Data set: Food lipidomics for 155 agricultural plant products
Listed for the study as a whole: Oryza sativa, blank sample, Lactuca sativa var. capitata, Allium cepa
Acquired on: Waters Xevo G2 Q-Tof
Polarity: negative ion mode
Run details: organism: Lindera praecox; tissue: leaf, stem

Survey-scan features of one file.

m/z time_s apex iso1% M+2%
591.261 155 8.4e2 - -
634.401 156 1.2e3 - -
309.279 157 8.1e3 16 -
353.269 157 6.7e3 24 -
478.133 157 8.8e2 32 49
784.476 158 1.7e3 - -
784.470 159 1.9e3 42 19
176.844 159 1.5e3 - -
605.278 160 2.0e3 36 -
567.372 160 1.2e3 - -
315.234 160 7.9e3 19 -
605.271 160 1.6e3 47 -
271.243 160 2.9e3 - -
333.243 160 1.7e3 - -
158.976 160 1.1e3 - -
545.421 160 1.1e3 - -
279.232 161 6.7e3 24 -
379.251 161 8.5e2 31 -
335.259 163 1.3e3 - -
997.565 163 1.2e3 30 -
571.435 163 1.6e3 49 -
176.845 166 1.4e3 - -
481.353 167 1.0e3 - -
421.330 167 1.7e3 35 -
798.491 167 1.3e3 - -
799.496 168 8.6e2 - -
760.477 168 2.4e3 48 12
475.342 170 4.2e3 34 12
476.349 171 1.2e3 - -
423.384 173 4.9e3 28 4
467.374 173 5.9e3 33 7
176.844 174 1.1e3 - -
255.233 174 3.9e3 - -
355.160 174 8.4e2 - -
719.414 174 1.8e3 - -
445.332 174 1.6e3 22 -
513.302 174 1.1e3 39 -
100.934 175 1.6e3 - -
553.428 175 1.7e3 - -
554.430 175 1.1e3 - -
774.490 176 1.8e3 53 -
421.368 177 3.6e3 - -
852.512 177 1.3e3 - -
805.495 177 8.9e2 - -
789.515 178 1.1e3 34 -
465.358 178 4.1e3 27 -
835.517 178 3.3e3 47 -
825.491 178 1.1e3 - -
422.372 178 1.2e3 - -
435.348 179 8.9e2 28 -
466.359 179 1.1e3 - -
525.410 179 1.1e3 - -
840.538 179 1.0e3 - -
273.258 180 2.5e3 - -
317.248 180 5.4e3 21 -
421.274 180 3.3e3 - -
281.249 180 1.8e3 - -
335.257 180 1.3e3 28 -
422.279 181 1.0e3 - -
381.267 182 8.9e2 40 -
573.453 182 2.0e3 51 -
840.537 183 1.0e3 - -
463.345 184 1.4e3 - -
463.340 184 1.2e3 - -
529.426 186 3.2e3 - -
158.976 186 1.3e3 - -
530.429 186 1.8e3 - -
397.332 186 1.2e3 - -
178.842 187 1.6e3 - -
734.475 189 9.2e2 - -
507.348 189 1.3e4 38 -
555.441 189 2.7e3 48 -
835.538 189 1.1e3 - -
449.364 190 1.3e4 23 -
619.422 190 3.6e3 - -
158.974 190 1.3e3 - -
383.352 191 2.2e3 29 -
837.481 193 6.4e4 54 21
853.486 194 3.6e3 39 -
495.406 194 3.1e3 28 -
451.415 194 2.1e3 - -
935.448 194 9.2e2 - -
503.376 195 1.8e3 - -
787.469 195 1.6e3 35 -
447.348 196 1.3e4 34 -
607.422 196 7.3e3 39 -
597.389 198 1.1e3 - -
621.432 198 9.2e2 - -
507.348 198 4.6e3 - -
529.425 198 2.4e3 - -
813.482 198 5.6e3 49 25
449.399 198 2.8e3 37 -
619.420 199 2.4e3 43 -
829.496 199 8.4e2 - -
613.410 199 3.0e3 45 -
747.453 199 8.6e2 51 -
493.389 199 3.5e3 29 -
736.492 199 2.8e3 49 15
158.976 199 1.3e3 - -
553.442 199 1.1e3 - -
